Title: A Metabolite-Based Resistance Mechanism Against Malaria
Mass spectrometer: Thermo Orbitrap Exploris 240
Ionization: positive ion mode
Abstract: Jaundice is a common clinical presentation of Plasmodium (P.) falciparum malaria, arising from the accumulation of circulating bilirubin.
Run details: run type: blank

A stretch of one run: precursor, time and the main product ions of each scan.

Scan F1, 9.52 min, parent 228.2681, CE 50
63.4052[54]
74.1425[64]
82.2795[53]
86.8907[56]
94.5137[54]
95.0855[100]
228.2675[99]

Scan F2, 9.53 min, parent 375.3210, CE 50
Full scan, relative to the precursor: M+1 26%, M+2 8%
51.9578[78]
74.4649[88]
88.8051[76]
100.5665[84]
101.2668[100]
120.7093[86]
218.1131[88]
310.9115[85]

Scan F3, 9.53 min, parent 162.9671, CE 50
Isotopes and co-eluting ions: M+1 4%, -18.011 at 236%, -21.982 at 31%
44.7979[100]
57.4139[97]
70.1677[80]
90.5708[86]
124.1590[90]

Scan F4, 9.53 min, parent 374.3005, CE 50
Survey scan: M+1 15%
50.4969[81]
52.6870[90]
86.8230[88]
92.6456[98]
127.6555[82]
206.3618[92]
225.8817[100]
279.4167[81]
338.9174[93]

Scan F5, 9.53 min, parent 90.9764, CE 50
48.4681[100]
57.9689[81]

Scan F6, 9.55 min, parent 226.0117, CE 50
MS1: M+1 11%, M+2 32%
56.9742[100]
57.1751[92]
63.4246[87]
71.6083[85]
72.4809[99]
77.2610[84]
112.3067[94]
156.3816[97]

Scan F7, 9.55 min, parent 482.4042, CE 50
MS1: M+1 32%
59.1404[77]
62.9860[84]
156.5535[75]
158.8777[91]
354.8694[100]

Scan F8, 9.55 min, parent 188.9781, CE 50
46.6150[78]
51.3183[80]
68.2918[100]
72.8728[95]
85.2910[90]
92.8840[82]
170.5439[95]

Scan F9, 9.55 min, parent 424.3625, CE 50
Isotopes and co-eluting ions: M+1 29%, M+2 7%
53.4779[79]
184.7304[81]
294.5771[80]
362.7906[100]

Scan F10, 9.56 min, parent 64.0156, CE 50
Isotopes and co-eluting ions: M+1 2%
41.0654[90]
48.2495[87]
59.0993[100]

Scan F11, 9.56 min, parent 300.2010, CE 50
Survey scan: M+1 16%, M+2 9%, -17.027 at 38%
78.8939[71]
89.0605[100]
145.0163[78]
145.0307[71]

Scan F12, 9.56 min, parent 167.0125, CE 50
47.0141[55]
84.9595[100]
118.0472[58]

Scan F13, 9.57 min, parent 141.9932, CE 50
42.1516[93]
46.7556[95]
48.9019[94]
82.0181[100]

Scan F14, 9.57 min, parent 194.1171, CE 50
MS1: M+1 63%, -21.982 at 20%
58.0651[25]
107.0494[17]
121.0404[6]
135.0439[100]
194.1177[56]

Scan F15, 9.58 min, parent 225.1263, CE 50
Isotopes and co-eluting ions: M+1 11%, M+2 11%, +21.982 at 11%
58.0652[100]
106.0987[59]
168.0689[95]
225.1237[71]

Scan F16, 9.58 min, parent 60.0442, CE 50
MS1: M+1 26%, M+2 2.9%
42.0338[1]
43.0178[34]
60.0443[100]

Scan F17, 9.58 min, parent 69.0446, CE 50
62.2251[10]
69.0446[100]

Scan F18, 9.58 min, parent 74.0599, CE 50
46.0650[100]
74.0601[6]

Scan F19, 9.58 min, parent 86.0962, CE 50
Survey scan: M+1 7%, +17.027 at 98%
43.7883[31]
86.0964[100]

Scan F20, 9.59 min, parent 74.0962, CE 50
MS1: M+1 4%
46.0650[10]
74.0964[100]

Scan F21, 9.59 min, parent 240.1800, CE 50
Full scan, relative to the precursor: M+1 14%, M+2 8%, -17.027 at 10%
66.0427[97]
92.0421[97]
134.8496[100]

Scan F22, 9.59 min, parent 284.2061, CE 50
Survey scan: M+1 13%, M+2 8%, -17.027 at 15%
53.0100[89]
229.1867[100]

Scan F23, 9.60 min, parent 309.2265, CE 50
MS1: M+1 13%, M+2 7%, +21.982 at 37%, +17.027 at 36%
59.0490[95]
187.9420[96]
214.1012[100]

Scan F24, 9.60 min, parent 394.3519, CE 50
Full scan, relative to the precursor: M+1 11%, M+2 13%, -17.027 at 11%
55.9944[84]
58.4866[94]
59.8107[79]
71.8459[100]
92.5593[81]
113.2439[83]
117.5613[85]
124.5003[77]
135.4174[81]
174.4231[84]
177.7485[97]
200.4500[98]
323.2595[86]

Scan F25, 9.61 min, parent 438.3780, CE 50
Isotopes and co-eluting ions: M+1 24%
70.2487[91]
109.4517[96]
141.1912[93]
303.1250[100]

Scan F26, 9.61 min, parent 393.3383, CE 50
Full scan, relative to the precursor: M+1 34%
56.9248[18]
80.0856[19]
101.0109[22]
322.2527[100]

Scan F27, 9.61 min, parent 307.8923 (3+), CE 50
106.5439[91]
199.6171[87]
215.3351[100]
216.7378[97]
260.2408[93]

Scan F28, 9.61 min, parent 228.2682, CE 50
59.8013[43]
61.7739[47]
67.8534[46]
75.5625[46]
99.0542[46]
228.2688[100]

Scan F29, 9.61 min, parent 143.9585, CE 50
41.4820[17]
42.7017[20]
59.1964[21]
72.0806[100]
82.2255[24]
121.6553[18]
127.2147[21]

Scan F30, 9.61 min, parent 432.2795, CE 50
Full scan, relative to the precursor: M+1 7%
74.1091[93]
120.9913[81]
221.1287[86]
337.4171[100]

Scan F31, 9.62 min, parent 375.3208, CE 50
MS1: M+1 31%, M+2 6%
62.2228[92]
66.6100[89]
73.3515[88]
94.5082[100]
123.2965[99]
156.3637[98]
262.9981[91]

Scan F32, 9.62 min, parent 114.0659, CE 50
43.0179[21]
44.0493[100]
70.0698[17]
72.0809[62]
114.0656[97]

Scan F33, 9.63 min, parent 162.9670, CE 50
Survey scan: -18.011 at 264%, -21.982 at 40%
53.2920[92]
59.5604[92]
61.9831[83]
80.5514[86]
94.9103[87]
98.8694[84]
104.3105[80]
119.6637[100]

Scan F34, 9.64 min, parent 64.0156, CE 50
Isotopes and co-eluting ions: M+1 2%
46.2043[95]
55.0402[85]
57.0530[100]

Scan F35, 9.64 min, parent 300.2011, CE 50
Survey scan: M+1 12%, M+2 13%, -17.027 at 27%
63.5132[77]
91.7228[72]
125.7621[76]
126.4128[77]
184.0685[79]
229.2230[100]
253.2317[97]

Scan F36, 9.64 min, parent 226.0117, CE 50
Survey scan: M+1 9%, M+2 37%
50.5085[98]
56.2883[88]
67.5549[85]
78.6361[90]
93.9754[100]
167.9807[95]

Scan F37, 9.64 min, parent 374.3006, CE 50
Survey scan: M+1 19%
67.9258[95]
97.0108[97]
128.0143[95]
179.1637[100]

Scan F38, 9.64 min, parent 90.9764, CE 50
125.3550[93]
156.3395[89]
180.4080[99]
184.3365[85]
217.1006[100]
271.9299[98]
285.7849[89]
339.0783[93]
352.8721[94]
431.0952[92]

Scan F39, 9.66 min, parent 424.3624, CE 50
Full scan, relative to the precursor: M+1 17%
79.0933[88]
318.9698[86]
357.0176[100]
362.8825[80]

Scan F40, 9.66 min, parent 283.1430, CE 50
72.0789[31]
89.0599[41]
239.0307[33]
239.1060[100]

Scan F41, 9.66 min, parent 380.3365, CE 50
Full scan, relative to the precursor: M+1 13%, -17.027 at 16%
70.0684[76]
90.8479[100]
104.6994[80]
105.7890[78]
162.0702[79]
228.6238[83]

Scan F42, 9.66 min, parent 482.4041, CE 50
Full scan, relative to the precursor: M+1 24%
84.1098[65]
89.0593[100]
137.0254[66]
316.1163[55]

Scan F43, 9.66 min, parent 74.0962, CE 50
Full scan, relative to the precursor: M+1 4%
46.0651[10]
74.0964[100]

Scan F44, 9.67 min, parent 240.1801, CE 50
71.0692[35]
131.1174[36]
132.1209[100]
147.0284[36]

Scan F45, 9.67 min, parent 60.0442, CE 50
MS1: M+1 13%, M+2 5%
40.0798[1]
42.0338[2]
43.0178[36]
60.0443[100]

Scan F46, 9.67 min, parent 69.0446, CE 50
41.4193[9]
53.5151[8]
69.0447[100]

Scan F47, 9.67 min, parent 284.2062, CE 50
60.8889[69]
78.1599[76]
84.8775[76]
193.2862[74]
198.3401[65]
239.1060[100]

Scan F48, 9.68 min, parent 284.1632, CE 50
73.0752[100]
88.6586[80]
151.9602[87]
204.0988[86]

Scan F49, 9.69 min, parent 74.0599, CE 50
46.0650[100]
74.0601[5]

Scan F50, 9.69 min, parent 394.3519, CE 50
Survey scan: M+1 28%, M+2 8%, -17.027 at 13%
89.0595[100]
145.9003[80]
323.2583[69]
330.7332[76]

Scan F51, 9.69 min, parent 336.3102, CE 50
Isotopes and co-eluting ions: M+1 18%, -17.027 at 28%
62.1545[77]
83.3716[79]
143.2307[88]
147.8148[80]
221.6495[79]
265.9180[100]
299.8448[84]

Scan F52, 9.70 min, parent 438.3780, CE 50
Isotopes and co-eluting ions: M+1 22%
65.0112[88]
142.8132[91]
214.1835[97]
312.1089[100]

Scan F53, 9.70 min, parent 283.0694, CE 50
89.0596[21]
239.1058[100]
273.1336[17]
283.0718[39]

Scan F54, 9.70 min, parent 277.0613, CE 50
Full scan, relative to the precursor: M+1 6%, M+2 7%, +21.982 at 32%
61.9100[72]
66.3737[77]
81.9953[74]
150.3297[75]
183.6416[100]
277.0593[74]

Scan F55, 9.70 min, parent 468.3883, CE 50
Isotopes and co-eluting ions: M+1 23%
89.0595[100]
91.0345[77]
320.2352[69]
323.2172[66]

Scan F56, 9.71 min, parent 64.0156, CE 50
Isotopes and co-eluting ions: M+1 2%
46.9479[100]
48.9205[90]
53.2825[96]
54.9816[96]

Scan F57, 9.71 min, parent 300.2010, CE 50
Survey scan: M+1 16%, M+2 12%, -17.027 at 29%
80.1154[90]
174.8060[100]
198.9419[82]
242.0900[94]

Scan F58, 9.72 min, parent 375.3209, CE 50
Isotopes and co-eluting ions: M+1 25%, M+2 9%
101.9713[100]
165.8350[91]
188.8785[89]
277.2488[94]
346.0995[96]

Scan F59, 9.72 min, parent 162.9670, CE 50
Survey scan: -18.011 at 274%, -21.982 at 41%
44.4656[100]
62.8715[95]
87.1900[86]

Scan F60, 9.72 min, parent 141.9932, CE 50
41.9285[60]
59.9406[90]
118.9673[100]

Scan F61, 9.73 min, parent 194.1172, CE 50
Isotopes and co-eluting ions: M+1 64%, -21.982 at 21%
58.0652[23]
80.9458[5]
107.0494[20]
135.0440[100]
194.1170[66]

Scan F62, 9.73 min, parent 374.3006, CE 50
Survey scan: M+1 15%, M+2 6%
60.7604[90]
79.6125[94]
89.3572[85]
201.3680[100]
275.0596[92]

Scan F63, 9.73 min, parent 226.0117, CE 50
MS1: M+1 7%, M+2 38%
52.9468[80]
86.5003[100]
99.4822[100]
108.4680[83]
137.0857[98]
